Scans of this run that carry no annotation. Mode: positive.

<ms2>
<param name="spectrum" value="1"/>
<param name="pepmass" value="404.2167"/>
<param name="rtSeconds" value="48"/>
<mz>387.1928 331.1314 175.0152 404.2186 275.0688</mz>
<ab>100.00 65.67 14.78 8.40 4.22</ab>
</ms2>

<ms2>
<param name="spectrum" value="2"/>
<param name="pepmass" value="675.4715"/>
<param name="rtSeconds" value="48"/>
<mz>615.1823 616.1744 617.1787 614.1796</mz>
<ab>100.00 38.45 14.06 9.05</ab>
</ms2>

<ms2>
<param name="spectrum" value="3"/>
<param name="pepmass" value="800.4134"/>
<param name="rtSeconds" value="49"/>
<mz>415.2105 369.1818 432.2374 800.4073 386.2070 313.1220 119.0862 281.1405</mz>
<ab>100.00 57.67 24.30 23.77 23.40 11.74 9.08 5.87</ab>
</ms2>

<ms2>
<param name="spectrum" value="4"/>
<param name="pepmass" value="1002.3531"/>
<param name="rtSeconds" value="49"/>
<mz>616.1760 1002.3561 617.1804 618.1794</mz>
<ab>100.00 97.51 12.65 8.52</ab>
</ms2>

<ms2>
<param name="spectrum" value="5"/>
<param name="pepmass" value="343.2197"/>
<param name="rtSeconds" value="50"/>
<mz>163.0761 325.2131 105.0352 283.1025 240.2358 287.0635</mz>
<ab>100.00 33.18 31.84 7.84 6.86 5.92</ab>
</ms2>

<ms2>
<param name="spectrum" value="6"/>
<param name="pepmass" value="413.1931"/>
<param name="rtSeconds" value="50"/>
<mz>133.0663 413.1924 279.1238 263.1257 119.0871 395.1853 105.0684 135.0839 129.0533</mz>
<ab>100.00 99.41 73.34 24.07 11.78 10.35 6.25 4.94 4.24</ab>
</ms2>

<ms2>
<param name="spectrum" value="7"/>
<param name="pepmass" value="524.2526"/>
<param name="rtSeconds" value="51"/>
<mz>451.1617 524.2579 395.1033 331.1301 387.1953 433.1505 507.2268 377.0901</mz>
<ab>100.00 20.65 17.08 11.08 8.17 6.61 6.03 4.29</ab>
</ms2>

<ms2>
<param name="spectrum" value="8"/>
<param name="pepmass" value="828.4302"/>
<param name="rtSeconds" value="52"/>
<mz>397.2006 414.2274 828.4283 415.2131 119.0866 263.1281 432.2360 616.1751</mz>
<ab>100.00 80.96 23.24 16.20 14.92 14.53 9.48 8.61</ab>
</ms2>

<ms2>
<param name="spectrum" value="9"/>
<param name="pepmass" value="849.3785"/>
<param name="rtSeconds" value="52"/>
<mz>437.1934 435.1764 849.3826 417.2167 416.2146 415.2092 418.2220 435.2610 616.1776 433.2420 434.2457</mz>
<ab>100.00 73.39 34.23 21.55 18.09 9.67 8.03 7.63 6.57 5.47 4.61</ab>
</ms2>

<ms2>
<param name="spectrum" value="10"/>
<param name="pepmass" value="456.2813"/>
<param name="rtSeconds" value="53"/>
<mz>88.1141 421.3323 403.3229 439.3416 59.0637 385.3048 156.1373 375.3234 397.2027 119.0873 253.2172 223.1716 237.1950 439.2445 235.2035 135.0779 245.2112 303.2252 305.2361 60.0828 403.3547 261.2296 189.1643 265.2201 279.2407 133.0661 396.2486 367.2980</mz>
<ab>100.00 92.95 72.97 67.80 43.07 42.49 29.35 27.01 26.83 22.64 18.58 16.83 16.29 14.11 13.27 12.93 12.05 11.72 10.08 9.96 9.66 9.33 9.26 8.61 7.80 7.77 7.65 7.37</ab>
</ms2>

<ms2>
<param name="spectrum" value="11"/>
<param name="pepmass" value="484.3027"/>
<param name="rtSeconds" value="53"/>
<mz>484.3066 467.3670 431.3512 88.1141 449.3611 403.3582 413.3391 100.1145 389.3423 217.1846 251.1251 173.1564 333.2753 395.3353 88.0787 385.3470 133.0663 159.1376 59.0538 115.1120 293.2460 431.3066</mz>
<ab>100.00 38.89 28.20 26.86 24.17 14.54 13.20 9.40 4.33 3.21 3.09 2.99 2.45 2.25 1.99 1.89 1.82 1.77 1.69 1.69 1.65 1.63</ab>
</ms2>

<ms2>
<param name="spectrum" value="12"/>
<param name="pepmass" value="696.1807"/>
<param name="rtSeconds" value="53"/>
<mz>636.1613 696.1821 592.1721 519.1478 654.1792</mz>
<ab>100.00 50.24 17.75 10.28 9.12</ab>
</ms2>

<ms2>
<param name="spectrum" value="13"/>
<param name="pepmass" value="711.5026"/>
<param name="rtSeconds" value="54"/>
<mz>711.5002 437.1940 616.1750 615.1720 498.1489 189.1508 297.1720 365.1392 556.1556 133.0865 702.9711 652.1591 159.1382 145.1208 203.1655 652.1354 161.1208 343.2290 191.1202 614.4762 651.1746 438.2050 89.0622 703.0006 497.1470 177.1140 307.7236 651.1855</mz>
<ab>100.00 14.99 5.49 5.41 4.48 3.70 2.83 2.81 2.71 2.63 2.54 2.52 2.40 2.11 1.97 1.96 1.92 1.90 1.77 1.74 1.63 1.61 1.51 1.50 1.43 1.36 1.35 1.31</ab>
</ms2>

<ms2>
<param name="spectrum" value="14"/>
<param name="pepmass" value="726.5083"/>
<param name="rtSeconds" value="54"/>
<mz>726.5075 439.2036 438.1961 616.1780 437.1884 312.2401 717.9922 133.0819 397.2032 622.1765 437.2097 666.1917 666.2209 101.0961 191.1251 415.2101 666.2956 89.0621 311.2294 414.2265 147.1062 310.2258 59.0519 367.2350 615.1858 159.1407 281.1395 177.1137</mz>
<ab>100.00 18.36 14.17 11.46 7.26 5.65 4.52 3.73 3.69 3.54 3.47 2.52 2.29 2.05 1.96 1.96 1.83 1.79 1.72 1.63 1.61 1.56 1.36 1.36 1.32 1.23 1.19 1.18</ab>
</ms2>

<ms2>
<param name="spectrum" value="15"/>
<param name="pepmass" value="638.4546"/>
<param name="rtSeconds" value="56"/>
<mz>638.4561 629.9446 159.1364 521.1389 594.1675 89.0606 133.0829 191.1292 337.2211 621.3144 145.1224 557.4289 59.0546 630.4420 147.1002 217.1810 203.1635 226.1787 177.1126 361.2752 161.1149 115.1105 293.1942 500.3484 235.1481 307.7285 558.3940 279.0890</mz>
<ab>100.00 9.48 3.31 3.31 3.10 2.16 2.16 2.03 2.02 1.83 1.79 1.73 1.72 1.61 1.60 1.55 1.48 1.45 1.40 1.31 1.28 1.26 1.26 1.23 1.12 1.11 1.08 1.07</ab>
</ms2>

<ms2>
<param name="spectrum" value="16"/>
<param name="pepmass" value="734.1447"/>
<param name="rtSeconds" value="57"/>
<mz>616.1751 638.1575 734.1434 594.1637 674.2232 521.1384 656.1693</mz>
<ab>100.00 99.02 55.76 19.91 17.92 11.84 7.98</ab>
</ms2>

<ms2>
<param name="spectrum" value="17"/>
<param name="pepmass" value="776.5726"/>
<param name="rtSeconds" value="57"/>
<mz>776.5642 741.4771 617.1796 485.3112 759.4847 616.1758 315.2154 513.3442 683.4301 655.3970 571.3885 427.2700 759.5450 229.1428 716.2819 257.1763 159.1377</mz>
<ab>100.00 35.82 16.26 6.83 5.98 4.96 3.58 3.52 3.27 3.09 2.60 2.14 2.09 2.02 2.00 1.97 1.75</ab>
</ms2>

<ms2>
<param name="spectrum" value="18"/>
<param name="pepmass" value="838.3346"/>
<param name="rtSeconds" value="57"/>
<mz>638.1569 838.3332 594.1685 656.1670 521.1390</mz>
<ab>100.00 95.12 14.75 8.79 7.21</ab>
</ms2>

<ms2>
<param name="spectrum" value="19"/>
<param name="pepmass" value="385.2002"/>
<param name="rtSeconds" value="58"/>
<mz>133.0647 251.1264 385.1966 367.1976 235.1295 59.0631</mz>
<ab>100.00 40.87 16.86 8.23 7.17 4.41</ab>
</ms2>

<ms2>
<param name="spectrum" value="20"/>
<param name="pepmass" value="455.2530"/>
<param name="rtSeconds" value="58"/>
<mz>455.2535 59.0641 420.3184 446.8317 402.3418 438.3248 437.3266 414.2680 411.1455 395.1572 133.0723 149.0186</mz>
<ab>100.00 22.57 2.73 2.01 1.72 1.20 1.20 1.16 1.16 1.14 1.10 0.93</ab>
</ms2>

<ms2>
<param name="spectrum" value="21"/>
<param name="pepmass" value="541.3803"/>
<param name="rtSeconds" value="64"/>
<mz>541.3855 481.2368 482.2337 318.2153 506.4019 380.1501 101.1107 524.1937 143.1526 317.2067 523.3708 336.2651</mz>
<ab>100.00 3.24 2.90 1.72 0.88 0.76 0.74 0.64 0.61 0.58 0.53 0.51</ab>
</ms2>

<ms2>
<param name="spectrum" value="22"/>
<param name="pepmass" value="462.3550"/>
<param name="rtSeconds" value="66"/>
<mz>445.3363 223.1678 445.3170 427.3273 445.2756 409.3135 421.1739 187.1468 427.2295 427.3050 380.1810 427.2576 163.1439 171.0996 257.1738 221.1523 135.0741 205.1569 409.2996 107.0892 153.0886 429.0811 119.0816 347.2280 337.2150 149.0955 324.9779 325.0441</mz>
<ab>100.00 83.17 75.06 72.06 56.65 46.94 44.44 35.01 32.53 32.53 26.87 25.87 25.85 25.74 25.25 24.46 24.02 22.55 21.90 18.33 17.04 16.31 15.03 14.67 14.46 14.42 14.19 14.19</ab>
</ms2>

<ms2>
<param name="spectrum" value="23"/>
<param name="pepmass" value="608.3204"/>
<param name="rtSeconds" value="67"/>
<mz>313.1434 573.3910 279.1569 205.0860 149.0229 330.1667 528.4398 91.0558 239.0706 591.4681 535.2191 515.3508 608.3209 591.2813</mz>
<ab>100.00 28.93 28.56 24.95 16.67 15.73 10.21 8.25 6.65 6.62 5.30 5.21 4.95 4.88</ab>
</ms2>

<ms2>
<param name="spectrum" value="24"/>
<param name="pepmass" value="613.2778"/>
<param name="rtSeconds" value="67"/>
<mz>335.1253 613.2744 301.1405 596.1631 540.1160</mz>
<ab>100.00 24.87 22.80 7.14 5.17</ab>
</ms2>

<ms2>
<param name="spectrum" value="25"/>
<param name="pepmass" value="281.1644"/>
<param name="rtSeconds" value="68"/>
<mz>151.0289 150.0268 149.0230 281.1660 207.0929 57.0735</mz>
<ab>100.00 76.56 52.69 36.72 11.55 5.71</ab>
</ms2>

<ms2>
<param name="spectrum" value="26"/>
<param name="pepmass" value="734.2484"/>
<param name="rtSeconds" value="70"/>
<mz>616.1747 638.1579 674.2249 594.1639 521.1329 734.2491 656.1653</mz>
<ab>100.00 53.56 21.12 12.45 8.02 7.25 4.69</ab>
</ms2>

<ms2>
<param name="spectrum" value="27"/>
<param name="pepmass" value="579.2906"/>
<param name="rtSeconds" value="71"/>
<mz>301.1407 579.2853 184.0746 562.2700 570.9151 451.1629 395.1099 452.1571 521.3214</mz>
<ab>100.00 19.32 12.48 12.43 7.56 6.54 4.48 4.36 4.21</ab>
</ms2>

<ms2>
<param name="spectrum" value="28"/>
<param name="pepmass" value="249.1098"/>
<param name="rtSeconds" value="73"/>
<mz>133.0652 249.1114 105.0699 231.1046 79.0555 103.0561 151.0711 233.1413</mz>
<ab>100.00 30.35 13.96 7.29 5.75 5.48 5.16 4.58</ab>
</ms2>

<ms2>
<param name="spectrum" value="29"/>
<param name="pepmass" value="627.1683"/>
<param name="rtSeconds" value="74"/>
<mz>616.1743 627.1640 521.1455 617.1794 557.1637 594.1675 569.3431 542.3168</mz>
<ab>100.00 28.49 9.83 9.80 9.08 6.82 6.26 5.18</ab>
</ms2>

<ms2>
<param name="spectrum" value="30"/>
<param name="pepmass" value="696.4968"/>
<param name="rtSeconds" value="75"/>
<mz>636.1642 696.4968 592.1675 654.1757 519.1369</mz>
<ab>100.00 84.67 18.21 13.60 12.93</ab>
</ms2>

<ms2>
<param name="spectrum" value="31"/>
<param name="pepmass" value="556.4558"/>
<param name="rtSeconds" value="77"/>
<mz>521.4185 539.4269 503.4074 391.3558 467.3850 485.3994 343.2602 379.2852 371.2292</mz>
<ab>100.00 45.48 31.69 8.01 6.06 5.92 5.72 5.22 4.38</ab>
</ms2>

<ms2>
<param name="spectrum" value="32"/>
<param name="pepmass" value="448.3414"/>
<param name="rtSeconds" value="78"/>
<mz>448.3426 431.1751 375.1110 223.0526 319.0473 335.1762 85.0305</mz>
<ab>100.00 65.09 10.76 4.90 3.62 3.09 2.68</ab>
</ms2>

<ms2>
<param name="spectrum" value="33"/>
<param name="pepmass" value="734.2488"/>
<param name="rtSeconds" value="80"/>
<mz>616.1758 674.2279 638.1586 734.2462</mz>
<ab>100.00 27.39 20.70 13.89</ab>
</ms2>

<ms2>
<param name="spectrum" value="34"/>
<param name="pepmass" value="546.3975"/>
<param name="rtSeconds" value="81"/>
<mz>546.3942 529.3722 184.0727 528.3323 403.2314 291.2301 185.0753 529.2631 133.0863 186.0775 247.2052 104.1087 165.0919 177.1125 89.0610 449.3805 335.2574</mz>
<ab>100.00 52.82 33.75 15.12 13.03 7.99 7.65 5.64 5.31 5.23 4.83 4.53 2.95 2.85 2.32 2.28 2.24</ab>
</ms2>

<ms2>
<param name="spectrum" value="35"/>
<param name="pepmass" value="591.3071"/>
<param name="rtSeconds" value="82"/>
<mz>574.4034 532.2555 133.0860 531.3365 574.2208 292.2326 448.2641 566.3159 291.2333 177.1102 447.2554 248.2103 531.1268 336.2675 191.1107 146.9838 507.2427 165.0918 89.0610</mz>
<ab>100.00 43.81 13.46 11.48 11.21 10.50 10.45 10.41 9.82 6.48 6.38 6.35 6.26 6.20 5.63 4.76 4.76 4.65 4.21</ab>
</ms2>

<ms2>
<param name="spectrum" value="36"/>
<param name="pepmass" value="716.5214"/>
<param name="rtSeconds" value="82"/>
<mz>716.5239 617.1792 616.1757 542.3177 614.1789 100.1135 615.1730 656.1309 656.2740 616.1381</mz>
<ab>100.00 82.86 26.64 22.74 8.24 5.98 5.20 4.50 4.07 3.49</ab>
</ms2>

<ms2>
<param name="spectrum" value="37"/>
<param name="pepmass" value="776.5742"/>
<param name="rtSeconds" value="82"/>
<mz>776.5717 617.1774 591.3571 616.1729 716.2773 133.0852 177.1134 759.5263</mz>
<ab>100.00 24.04 11.41 7.44 2.95 2.44 1.94 1.09</ab>
</ms2>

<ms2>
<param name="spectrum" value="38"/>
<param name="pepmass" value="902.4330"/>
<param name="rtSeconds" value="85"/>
<mz>616.1744 674.2280 902.4333</mz>
<ab>100.00 25.49 14.86</ab>
</ms2>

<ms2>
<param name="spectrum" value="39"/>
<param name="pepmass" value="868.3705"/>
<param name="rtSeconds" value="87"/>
<mz>868.3716 640.1627 639.1618 638.1568 596.1735 595.1727 658.1741 657.1694 616.1802 523.1485 522.1396</mz>
<ab>100.00 48.29 31.25 8.50 5.74 4.64 4.02 3.32 3.08 2.92 2.58</ab>
</ms2>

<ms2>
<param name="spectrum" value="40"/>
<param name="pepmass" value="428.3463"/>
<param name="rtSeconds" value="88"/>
<mz>187.0751 243.1385 299.1999 428.3521 267.1641 355.2643 327.1845 368.2010 411.3251 88.1106 411.2117</mz>
<ab>100.00 68.80 68.46 59.91 38.70 34.33 22.38 12.46 7.56 4.23 4.02</ab>
</ms2>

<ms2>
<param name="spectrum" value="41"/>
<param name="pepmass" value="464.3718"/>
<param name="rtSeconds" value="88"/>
<mz>447.1685 447.3498 223.1684 411.3267 429.3385 205.1568 163.1466 391.1042 223.0513 279.1101 149.0959 393.3166 271.2105 239.1670 240.1678 401.3397 383.3309 313.2569 349.2427</mz>
<ab>100.00 61.04 36.79 23.79 23.47 13.05 10.60 9.88 9.75 6.47 6.03 5.21 5.19 4.99 4.88 4.84 4.73 4.46 4.32</ab>
</ms2>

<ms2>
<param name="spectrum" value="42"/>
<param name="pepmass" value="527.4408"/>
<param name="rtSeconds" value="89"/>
<mz>527.4410 59.0632 491.3160 510.4026 486.3089 510.4232 342.1874 492.3831 386.2699 468.2831 328.2035 483.1642 469.3178 510.2916 483.1819 257.1740 486.2945 133.0850 319.2025 104.1101 268.1972 510.3667 467.2891 441.2811</mz>
<ab>100.00 18.41 7.35 5.23 3.30 2.84 2.38 1.99 1.91 1.81 1.63 1.58 1.55 1.35 1.31 1.01 0.99 0.97 0.96 0.91 0.88 0.81 0.78 0.75</ab>
</ms2>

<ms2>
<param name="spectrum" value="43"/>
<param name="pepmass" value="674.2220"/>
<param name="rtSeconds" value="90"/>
<mz>614.1805 616.1761 638.1569 674.2263</mz>
<ab>100.00 31.13 6.07 5.64</ab>
</ms2>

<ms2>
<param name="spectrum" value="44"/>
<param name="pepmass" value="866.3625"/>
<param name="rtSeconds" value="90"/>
<mz>866.3674 638.1574 594.1686 656.1716 521.1342</mz>
<ab>100.00 91.02 12.96 7.70 5.31</ab>
</ms2>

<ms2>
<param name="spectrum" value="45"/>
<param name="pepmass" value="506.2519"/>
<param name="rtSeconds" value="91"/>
<mz>489.2230 105.0717 249.1137 369.1747 365.2710 293.0970 119.0465 447.1710</mz>
<ab>100.00 20.92 17.79 15.65 9.73 6.49 4.80 4.49</ab>
</ms2>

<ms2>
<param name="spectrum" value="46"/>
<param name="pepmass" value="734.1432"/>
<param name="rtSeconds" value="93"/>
<mz>616.1758 638.1569 734.1447 674.2267 594.1647 521.1384 656.1693</mz>
<ab>100.00 63.72 42.48 18.55 13.33 7.20 5.24</ab>
</ms2>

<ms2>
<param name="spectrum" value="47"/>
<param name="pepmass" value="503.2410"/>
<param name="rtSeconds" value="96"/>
<mz>503.2354 486.3072 444.2789 486.3507 59.0641 105.0698 467.3769 119.0882 443.2739 297.0648 251.0992 251.1181 406.3523 104.1031 400.2434 169.1083 314.2674 423.3911 406.3768 369.1598 485.2759 245.2201 400.2638 189.1691 161.0186 281.2486 151.0498 247.2056</mz>
<ab>100.00 33.40 28.68 17.95 7.78 7.35 6.80 6.71 5.58 5.14 4.95 4.72 4.58 4.18 3.84 3.45 2.94 2.73 2.67 2.55 2.19 2.08 1.99 1.82 1.68 1.67 1.63 1.56</ab>
</ms2>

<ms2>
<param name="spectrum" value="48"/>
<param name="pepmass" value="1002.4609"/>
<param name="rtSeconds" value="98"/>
<mz>616.1757 674.2263 1002.4692 518.3203</mz>
<ab>100.00 30.66 22.01 11.60</ab>
</ms2>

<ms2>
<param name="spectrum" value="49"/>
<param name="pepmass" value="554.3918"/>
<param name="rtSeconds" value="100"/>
<mz>496.3401 554.3924 184.0731 478.3258</mz>
<ab>100.00 14.58 14.05 6.81</ab>
</ms2>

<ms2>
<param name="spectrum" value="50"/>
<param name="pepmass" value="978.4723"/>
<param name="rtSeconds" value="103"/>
<mz>616.1752 674.2262 978.4702</mz>
<ab>100.00 31.08 18.77</ab>
</ms2>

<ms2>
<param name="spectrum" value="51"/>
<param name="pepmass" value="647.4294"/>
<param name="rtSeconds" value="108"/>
<mz>647.4286 343.1943 630.1932 617.1871</mz>
<ab>100.00 64.94 6.26 6.05</ab>
</ms2>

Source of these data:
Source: Homo sapiens
Run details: method: positive mode; clinical group: Sudden Infant Death Syndrome; material: postmortem serum
Project: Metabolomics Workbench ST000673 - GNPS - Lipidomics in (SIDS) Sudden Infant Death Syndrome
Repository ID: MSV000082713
